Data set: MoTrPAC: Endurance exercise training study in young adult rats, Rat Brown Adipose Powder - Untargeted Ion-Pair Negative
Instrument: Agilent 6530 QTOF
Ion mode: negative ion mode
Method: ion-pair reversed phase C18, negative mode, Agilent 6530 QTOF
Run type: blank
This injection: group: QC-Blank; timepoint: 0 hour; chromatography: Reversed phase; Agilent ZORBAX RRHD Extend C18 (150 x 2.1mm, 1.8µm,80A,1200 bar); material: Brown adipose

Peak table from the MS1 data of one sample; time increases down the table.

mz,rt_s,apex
220.996,428,2.8e3
497.902,428,2.1e3
619.913,428,1.8e3
558.959,429,3.5e3
477.947,429,2.4e3
532.918,429,1.9e3
384.923,429,1.5e3
552.909,429,1.5e3
586.933,429,1.5e3
674.947,430,2.5e3
452.931,430,2.1e3
740.932,430,1.9e3
758.924,430,1.7e3
506.998,430,1.6e3
578.920,430,1.5e3
543.947,431,3.3e3
638.971,431,2.8e3
704.969,431,2.6e3
376.926,431,2.0e3
584.953,431,1.7e3
396.979,431,1.6e3
402.973,432,2.2e3
438.965,432,2.1e3
161.891,432,2.0e3
320.970,432,1.9e3
580.917,432,1.8e3
542.950,432,1.7e3
359.027,432,1.5e3
415.901,432,1.5e3
103.041,433,1.9e3
532.981,433,1.5e3
458.966,434,2.9e3
618.923,434,2.8e3
261.967,434,2.6e3
526.960,434,1.9e3
524.973,435,3.6e3
631.966,435,2.4e3
412.936,435,2.2e3
360.968,435,2.1e3
607.951,435,2.0e3
644.979,435,1.7e3
684.943,435,1.7e3
557.975,435,1.6e3
497.907,435,1.6e3
610.916,435,1.5e3
479.940,435,1.5e3
160.891,435,1.5e3
483.963,436,4.8e3
600.954,436,4.1e3
419.956,436,3.2e3
525.950,436,3.2e3
119.036,436,2.6e3
667.939,436,2.0e3
560.941,436,1.9e3
459.967,436,1.8e3
762.964,436,1.8e3
316.949,436,1.7e3
621.894,436,1.6e3
786.979,436,1.5e3
669.007,437,3.3e3
302.992,438,1.7e3
608.962,438,1.6e3
661.913,438,1.6e3
356.965,438,1.5e3
401.959,439,3.9e3
665.963,439,2.0e3
466.998,439,1.9e3
446.919,439,1.8e3
686.977,439,1.7e3
568.954,439,1.5e3
701.922,439,1.5e3
179.964,440,3.2e3
377.968,440,2.6e3
385.960,440,2.0e3
321.951,440,1.9e3
603.933,440,1.8e3
550.891,440,1.7e3
445.943,440,1.5e3
319.956,441,4.1e3
583.962,441,3.1e3
437.931,441,2.9e3
485.959,441,2.8e3
676.936,441,1.5e3
496.936,442,1.6e3
595.918,442,1.5e3
683.939,442,1.5e3
519.935,443,3.7e3
428.947,443,3.4e3
443.948,443,3.0e3
601.939,443,2.9e3
559.948,443,2.3e3
460.914,443,1.6e3
703.904,443,1.6e3
634.880,443,1.5e3
641.950,443,1.5e3
606.972,444,2.5e3
561.933,444,1.7e3
410.939,444,1.6e3
507.035,444,1.5e3
656.960,445,2.0e3
674.939,445,1.8e3
554.877,445,1.6e3
450.923,445,1.5e3
565.963,446,2.7e3
492.943,446,2.4e3
521.926,446,2.3e3
621.000,446,2.1e3
634.933,446,2.0e3
270.943,446,1.8e3
456.939,446,1.6e3
589.979,447,3.5e3
564.979,447,2.6e3
438.970,447,2.3e3
557.975,447,1.7e3
577.940,447,1.6e3
643.917,447,1.5e3
579.908,447,1.5e3
782.930,447,1.5e3
277.182,448,3.2e3
588.000,448,1.8e3
512.931,448,1.8e3
461.936,448,1.5e3
605.977,448,1.5e3
716.930,449,2.1e3
230.871,449,1.8e3
301.167,449,1.7e3
201.027,449,1.5e3
588.990,450,2.0e3
384.995,450,2.0e3
603.928,450,1.5e3
382.014,451,4.1e3
582.961,451,2.7e3
277.029,451,2.0e3
402.977,451,2.0e3
302.918,451,1.7e3
373.175,451,1.6e3
578.166,452,2.4e3
359.031,452,1.9e3
670.981,452,1.9e3
403.955,452,1.9e3
445.165,452,1.5e3
742.918,452,1.5e3
625.948,453,2.6e3
686.976,453,1.8e3
395.944,453,1.6e3
361.189,453,1.5e3
237.954,454,4.3e3
554.149,454,2.6e3
492.950,454,2.5e3
674.940,454,1.6e3
359.027,455,2.0e3
642.947,455,1.7e3
416.938,455,1.6e3
256.996,455,1.6e3
417.982,455,1.5e3
464.990,456,4.3e3
464.016,456,2.8e3
366.995,456,2.2e3
474.145,456,2.2e3
520.955,456,2.1e3
499.136,456,1.7e3
410.987,456,1.6e3
804.952,456,1.5e3
346.009,456,1.5e3
484.976,457,2.8e3
255.234,457,2.8e3
588.008,457,2.5e3
547.990,457,2.0e3
349.049,457,1.9e3
299.160,458,4.8e3
538.998,458,4.3e3
467.020,458,3.7e3
261.030,458,3.3e3
539.152,458,2.9e3
458.967,458,2.5e3
551.030,458,2.4e3
468.963,458,2.3e3
456.930,458,1.8e3
686.968,458,1.7e3
644.985,458,1.7e3
264.005,458,1.7e3
402.971,458,1.6e3
521.933,458,1.6e3
188.019,459,3.0e3
425.035,459,2.9e3
426.979,459,1.8e3
469.995,459,1.7e3
368.924,459,1.6e3
497.910,459,1.5e3
382.991,460,4.3e3
375.147,460,3.5e3
358.966,460,3.2e3
460.192,460,3.0e3
458.973,460,2.5e3
606.970,460,2.3e3
496.163,460,2.1e3
378.910,460,1.9e3
463.165,460,1.9e3
665.964,460,1.7e3
421.003,460,1.6e3
567.960,460,1.6e3
514.961,460,1.6e3
688.979,460,1.5e3
299.877,460,1.5e3
215.923,461,4.8e3
378.189,461,4.7e3
549.024,461,2.1e3
220.995,461,2.1e3
218.981,461,1.9e3
477.947,461,1.9e3
500.975,461,1.8e3
618.179,461,1.7e3
632.959,461,1.5e3
391.149,461,1.5e3
457.149,462,4.2e3
343.033,462,3.2e3
381.164,462,3.1e3
494.933,462,2.9e3
385.008,462,2.5e3
307.999,462,2.5e3
385.965,462,2.4e3
588.979,462,2.3e3
467.965,462,2.1e3
441.033,462,2.1e3
421.202,462,2.0e3
263.014,462,2.0e3
557.127,462,2.0e3
470.032,462,1.9e3
303.959,462,1.8e3
435.954,462,1.7e3
590.984,462,1.6e3
520.961,462,1.5e3
472.148,463,3.7e3
616.940,463,2.3e3
338.998,463,2.0e3
460.124,463,2.0e3
490.157,463,1.9e3
634.926,463,1.6e3
543.006,463,1.5e3
536.177,464,4.2e3
185.044,464,3.9e3
604.971,464,3.3e3
592.945,464,2.7e3
392.140,464,2.4e3
345.016,464,2.4e3
574.951,464,2.2e3
700.927,464,2.2e3
261.967,464,2.1e3
588.003,464,2.0e3
627.015,464,1.9e3
486.963,464,1.9e3
660.168,464,1.8e3
581.139,464,1.6e3
475.123,465,3.3e3
103.041,465,2.8e3
549.964,465,2.7e3
513.993,465,2.4e3
370.935,465,2.3e3
219.006,465,2.1e3
349.987,465,2.1e3
431.052,465,2.1e3
220.990,465,1.7e3
674.949,465,1.6e3
594.930,465,1.5e3
352.246,466,2.1e3
459.971,466,1.8e3
601.934,466,1.7e3
472.003,467,3.2e3
510.950,467,2.7e3
225.995,468,2.2e3
395.947,468,1.6e3
245.895,472,2.1e3
376.209,472,2.0e3
393.118,479,2.9e3
240.925,479,2.5e3
820.770,491,2.2e3
565.837,494,3.2e3
905.748,495,2.1e3
358.198,503,3.2e3
692.091,504,1.8e3
230.870,513,3.3e3
360.074,513,2.5e3
461.000,513,1.6e3
200.859,514,2.1e3
346.056,514,2.0e3
424.070,514,1.5e3
446.052,515,3.6e3
132.924,516,3.8e3
100.934,516,1.9e3
115.921,517,2.6e3
316.981,523,1.5e3
280.159,532,3.8e3
236.972,533,1.8e3
965.999,534,2.1e3
805.985,534,2.1e3
996.006,534,2.0e3
87.046,538,2.2e3
248.009,540,2.7e3
650.815,541,3.8e3
327.038,542,1.9e3
263.007,543,1.8e3
735.792,544,3.5e3
330.012,544,1.5e3
265.982,546,1.5e3
395.882,550,2.8e3
245.034,551,3.7e3
169.048,551,2.1e3
820.769,561,2.9e3
480.860,562,3.0e3
1075.702,562,2.0e3
996.741,565,2.0e3
1081.719,568,1.5e3
112.986,570,1.9e3
984.707,573,1.7e3
656.832,574,4.2e3
305.023,576,1.8e3
736.362,577,1.7e3
741.809,579,3.6e3
905.747,580,2.6e3
911.764,581,2.2e3
826.787,582,3.0e3
990.724,583,2.2e3
119.036,585,3.3e3
295.028,586,2.3e3
255.954,586,2.2e3
375.226,587,2.8e3
222.016,587,2.3e3
193.172,587,2.1e3
297.065,587,1.9e3
288.898,590,1.9e3
115.922,591,2.2e3
458.854,591,1.7e3
144.993,591,1.6e3
361.131,592,2.0e3
373.875,592,1.8e3
707.768,593,1.5e3
628.808,593,1.5e3
286.238,602,1.5e3
326.194,612,4.0e3
443.252,621,1.8e3
1166.695,631,2.6e3
1160.679,631,1.9e3
630.076,632,1.5e3
530.039,633,4.7e3
855.000,633,4.5e3
1081.380,633,4.3e3
764.005,633,4.2e3
1138.146,633,2.6e3
933.962,633,2.1e3
491.026,633,1.9e3
1132.128,633,1.8e3
963.174,633,1.8e3
792.220,633,1.6e3
795.260,634,4.7e3
679.027,634,4.2e3
509.073,634,3.9e3
848.982,634,3.7e3
1053.168,634,3.7e3
877.195,634,3.4e3
1166.355,634,2.8e3
939.976,634,2.6e3
443.066,634,2.5e3
143.087,634,2.4e3
1047.150,634,2.4e3
1024.957,634,2.4e3
594.114,634,2.3e3
503.123,634,2.1e3
132.924,634,2.1e3
1018.940,634,2.0e3
493.095,634,2.0e3
506.099,634,1.6e3
597.091,635,2.2e3
432.125,636,2.7e3
429.152,637,1.8e3
820.769,638,4.3e3
905.746,639,4.3e3
480.859,639,3.9e3
990.723,640,3.2e3
1075.701,640,2.8e3
310.904,640,2.8e3
896.976,640,1.7e3
118.993,650,1.7e3
217.003,660,2.4e3
358.198,663,1.9e3
352.248,664,1.9e3
141.017,667,2.6e3
219.978,667,1.7e3
143.992,669,2.0e3
99.926,673,3.3e3
955.129,673,1.5e3
241.010,674,3.9e3
459.194,674,2.5e3
379.297,674,2.2e3
178.978,674,1.5e3
62.988,675,3.8e3
126.988,675,3.6e3
133.924,675,2.5e3
128.950,675,2.2e3
162.983,675,2.2e3
116.928,676,4.8e3
